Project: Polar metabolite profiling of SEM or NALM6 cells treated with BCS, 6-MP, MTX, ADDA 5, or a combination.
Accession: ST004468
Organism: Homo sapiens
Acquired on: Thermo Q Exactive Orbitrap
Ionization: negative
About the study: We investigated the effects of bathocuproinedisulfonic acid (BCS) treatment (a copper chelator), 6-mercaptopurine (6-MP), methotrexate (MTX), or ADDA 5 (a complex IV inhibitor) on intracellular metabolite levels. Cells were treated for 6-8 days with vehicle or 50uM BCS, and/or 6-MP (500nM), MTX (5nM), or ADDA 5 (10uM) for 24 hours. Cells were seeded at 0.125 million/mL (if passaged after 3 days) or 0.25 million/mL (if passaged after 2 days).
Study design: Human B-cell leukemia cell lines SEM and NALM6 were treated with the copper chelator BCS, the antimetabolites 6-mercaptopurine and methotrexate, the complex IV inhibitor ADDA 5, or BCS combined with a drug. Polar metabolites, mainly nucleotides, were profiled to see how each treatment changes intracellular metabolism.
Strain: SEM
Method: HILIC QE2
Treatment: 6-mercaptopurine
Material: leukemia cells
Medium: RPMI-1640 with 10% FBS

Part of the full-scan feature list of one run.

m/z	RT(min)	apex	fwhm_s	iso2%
692.785	18.76	2.3e5	23	-
567.831	18.76	1.4e5	20	-
270.942	18.77	2.0e6	29	-
96.988	18.77	2.0e6	39	-
312.914	18.77	1.9e6	28	-
453.850	18.77	1.9e6	21	-
368.384	18.77	1.8e6	19	-
310.935	18.77	1.7e6	26	-
376.907	18.77	1.5e6	26	-
897.707	18.77	1.3e6	20	-
482.871	18.77	9.3e5	23	-
526.828	18.77	9.2e5	23	-
970.686	18.77	9.0e5	20	-
442.865	18.77	8.4e5	24	-
184.969	18.77	7.8e5	41	-
295.405	18.77	7.3e5	22	-
296.919	18.77	5.7e5	25	-
185.977	18.77	4.9e5	29	-
220.919	18.77	4.8e5	22	-
91.639	18.77	4.5e5	19	-
164.979	18.77	3.9e5	35	-
449.861	18.77	3.7e5	22	-
845.228	18.77	3.7e5	22	-
498.819	18.77	3.4e5	18	-
99.006	18.77	2.1e5	19	-
673.798	18.77	1.8e5	14	-
527.331	18.77	1.7e5	11	-
694.762	18.77	1.7e5	19	-
83.726	18.77	1.4e5	25	-
305.920	18.77	1.4e5	4	-
167.962	18.77	1.4e5	26	-
269.958	18.79	1.5e6	28	-
564.792	18.79	1.5e5	20	-
206.951	18.79	1.9e6	33	-
758.757	18.79	1.4e6	22	-
246.898	18.79	1.2e6	26	-
877.711	18.79	1.2e6	26	-
908.710	18.79	1.1e6	23	-
203.987	18.79	9.8e5	31	-
343.897	18.79	8.0e5	24	-
392.855	18.79	7.3e5	26	-
190.956	18.79	6.6e5	33	-
719.265	18.79	6.3e5	20	-
633.296	18.79	5.9e5	19	-
560.317	18.79	5.5e5	20	-
190.944	18.79	4.7e5	32	-
400.841	18.79	4.5e5	24	-
825.230	18.79	4.0e5	25	-
400.890	18.79	3.0e5	24	-
134.974	18.79	2.7e5	15	-
140.935	18.79	2.1e5	29	-
123.005	18.79	1.9e5	32	-
401.080	18.79	1.8e5	13	-
720.768	18.79	1.6e5	17	-
100.219	18.79	1.6e5	25	-
838.395	18.79	1.5e5	9	-
661.450	18.79	1.3e5	14	-
666.282	18.81	5.9e5	16	-
354.859	18.81	2.8e5	27	-
401.370	18.82	1.8e6	20	-
230.936	18.82	1.6e6	29	-
80.012	18.82	1.6e6	39	-
844.726	18.82	1.5e6	26	-
416.899	18.82	1.2e6	25	-
82.975	18.82	1.1e6	17	-
296.908	18.82	1.0e6	25	-
309.951	18.82	1.0e6	26	-
352.862	18.82	9.7e5	26	-
171.961	18.82	8.3e5	29	-
228.923	18.82	6.1e5	11	-
739.261	18.82	5.4e5	19	-
400.896	18.82	4.9e5	26	-
838.061	18.82	4.5e5	23	-
792.244	18.82	4.3e5	23	-
272.921	18.82	4.2e5	23	-
400.846	18.82	4.2e5	19	-
294.921	18.82	4.1e5	26	-
732.093	18.82	3.8e5	22	-
484.851	18.82	2.7e5	17	-
156.956	18.82	2.4e5	25	-
628.830	18.82	1.9e5	7	-
246.943	18.82	1.8e5	7	-
555.827	18.82	1.8e5	18	-
161.977	18.82	1.5e5	9	-
359.892	18.82	1.3e5	12	-
146.988	18.82	1.3e5	6	-
481.887	18.84	1.9e5	19	-
295.907	18.84	2.0e6	26	-
348.888	18.84	1.2e6	19	-
144.977	18.84	8.0e5	29	-
162.955	18.84	7.3e5	12	-
931.696	18.84	6.8e5	19	-
547.828	18.84	6.5e5	22	-
802.740	18.84	6.2e5	25	-
686.280	18.84	5.9e5	19	-
950.691	18.84	5.7e5	26	-
522.863	18.84	5.2e5	15	-
683.442	18.84	4.5e5	13	-
860.050	18.84	4.3e5	23	-
878.213	18.84	3.9e5	12	-
767.417	18.84	3.8e5	29	-
420.864	18.84	2.9e5	13	-
440.892	18.84	2.4e5	23	-
383.889	18.84	2.2e5	19	-
375.923	18.84	2.2e5	19	-
70.313	18.84	1.5e5	10	-
334.738	18.84	1.4e5	10	-
633.797	18.86	4.0e5	19	-
789.407	18.87	5.4e5	28	-
983.676	18.87	4.8e5	33	-
162.907	18.87	4.5e5	20	-
845.728	18.87	2.7e5	9	-
873.382	18.87	2.5e5	45	-
349.389	18.87	2.0e5	4	-
400.833	18.87	1.9e5	22	-
124.003	18.87	1.9e5	13	-
387.879	18.87	1.7e5	16	-
400.654	18.87	1.7e5	8	-
951.193	18.87	1.6e5	10	-
334.733	18.87	1.6e5	10	-
454.853	18.87	1.5e5	17	-
182.990	18.87	1.5e5	6	-
586.818	18.87	1.4e5	20	-
270.961	18.87	1.3e5	4	-
402.372	18.87	1.3e5	17	-
189.944	18.89	8.5e5	32	-
256.927	18.89	7.5e5	29	-
228.944	18.89	6.7e5	20	-
754.086	18.89	4.4e5	26	-
162.970	18.89	2.2e5	19	-
228.948	18.89	2.2e5	9	-
165.974	18.89	1.8e5	7	-
242.945	18.89	1.5e5	6	-
294.771	18.89	1.4e5	16	-
224.907	18.89	1.3e5	5	-
268.936	18.89	1.3e5	23	-
228.841	18.91	3.3e5	19	-
696.773	18.91	2.6e5	19	-
213.079	18.91	1.9e5	6	-
555.808	18.91	1.3e5	13	-
229.022	18.94	2.7e5	7	-
188.932	18.94	1.9e5	13	-
401.076	18.94	1.5e5	9	-
228.913	18.94	1.4e5	4	-
403.877	18.94	1.3e5	6	-
150.964	18.96	1.8e5	28	-
898.710	18.96	1.6e5	12	-
122.963	18.96	1.3e5	6	-
789.740	18.96	1.3e5	7	-
163.016	18.99	3.6e5	15	-
767.751	18.99	1.7e5	12	-
264.899	18.99	1.3e5	4	-
122.933	19.01	1.4e5	10	-
895.372	19.08	2.8e5	19	-
792.245	19.08	1.9e5	7	-
122.965	19.08	1.4e5	10	-
158.936	19.11	1.6e5	18	-
124.003	19.11	1.4e5	9	-
118.943	19.16	1.9e5	40	-
99.009	19.18	2.1e5	38	-
746.746	19.23	1.9e5	9	-
799.730	19.23	1.9e5	8	-
852.713	19.23	1.5e5	9	-
673.769	19.25	2.1e5	6	-
693.765	19.25	1.9e5	8	-
620.786	19.25	1.9e5	8	-
375.869	19.26	2.9e5	9	-
726.750	19.26	2.2e5	8	-
640.782	19.26	2.1e5	6	-
946.669	19.26	2.0e5	8	-
779.733	19.26	1.7e5	8	-
832.715	19.26	1.4e5	9	-
885.698	19.26	1.3e5	8	-
681.756	19.28	1.3e5	6	-
355.873	19.28	3.6e5	9	-
840.704	19.28	3.4e5	8	-
562.800	19.28	2.4e5	9	-
734.737	19.28	2.1e5	9	-
787.720	19.28	1.6e5	6	-
701.752	19.28	1.3e5	6	-
754.735	19.28	1.3e5	6	-
456.835	19.30	5.7e5	11	-
522.806	19.30	3.5e5	10	-
628.773	19.30	3.4e5	8	8
648.769	19.30	1.4e5	5	-
416.842	19.31	1.2e6	9	5
350.870	19.31	1.1e6	11	5
408.855	19.31	4.7e5	9	-
856.678	19.31	2.2e5	8	-
284.898	19.33	1.5e5	13	-
310.878	19.33	1.5e6	12	-
644.747	19.33	2.3e5	7	12
363.860	19.33	2.2e5	6	-
750.713	19.33	1.9e5	8	-
578.774	19.33	1.8e5	8	19
872.652	19.33	1.3e5	8	-
538.780	19.35	2.8e5	9	12
178.935	19.36	1.8e6	17	-
472.809	19.36	3.8e5	9	17
424.829	19.36	2.2e5	6	-
660.720	19.36	1.8e5	7	20
766.687	19.36	1.6e5	6	-
432.816	19.38	7.1e5	9	13
366.844	19.38	6.9e5	10	13
554.755	19.38	2.3e5	8	27
594.747	19.38	1.4e5	8	27
326.852	19.40	9.8e5	14	14
488.782	19.41	3.0e5	10	-
676.696	19.41	1.4e5	6	30
448.790	19.43	5.0e5	12	21
570.729	19.43	2.4e5	12	25
140.941	19.43	1.8e5	29	-
260.880	19.45	1.6e6	18	14
182.932	19.46	6.2e5	31	-
382.818	19.46	5.6e5	16	22
504.756	19.46	2.9e5	12	29
161.959	19.46	1.6e5	23	-
156.953	19.46	1.4e5	26	-
222.886	19.54	5.7e5	26	4
72.970	19.56	1.4e6	31	-
95.986	19.56	1.3e6	14	-
139.977	19.59	9.7e5	31	-
194.909	19.59	4.1e5	26	-
154.917	19.61	1.1e6	23	-
118.959	19.61	4.0e5	32	-
198.906	19.64	9.1e5	25	-
200.904	19.64	1.4e5	25	-
294.826	19.66	2.2e5	18	-
430.740	19.66	2.0e5	17	-
498.710	19.66	1.6e5	17	-
292.828	19.66	8.0e5	18	-
374.774	19.66	5.0e5	17	36
156.915	19.66	1.5e5	23	-
336.818	19.66	1.4e5	18	-
512.686	19.71	1.3e5	15	-
552.678	19.71	1.2e5	17	-
366.844	19.74	1.8e5	3	-
310.878	19.74	1.8e5	3	-
244.906	19.81	5.6e5	3	-
310.878	19.81	3.6e5	3	-
366.845	19.81	3.6e5	3	-
432.816	19.81	2.7e5	3	-
488.783	19.81	2.0e5	3	-
350.871	19.81	1.9e5	5	-
228.932	19.81	1.7e5	3	-
570.730	19.81	1.4e5	3	-
472.809	19.81	1.2e5	7	-
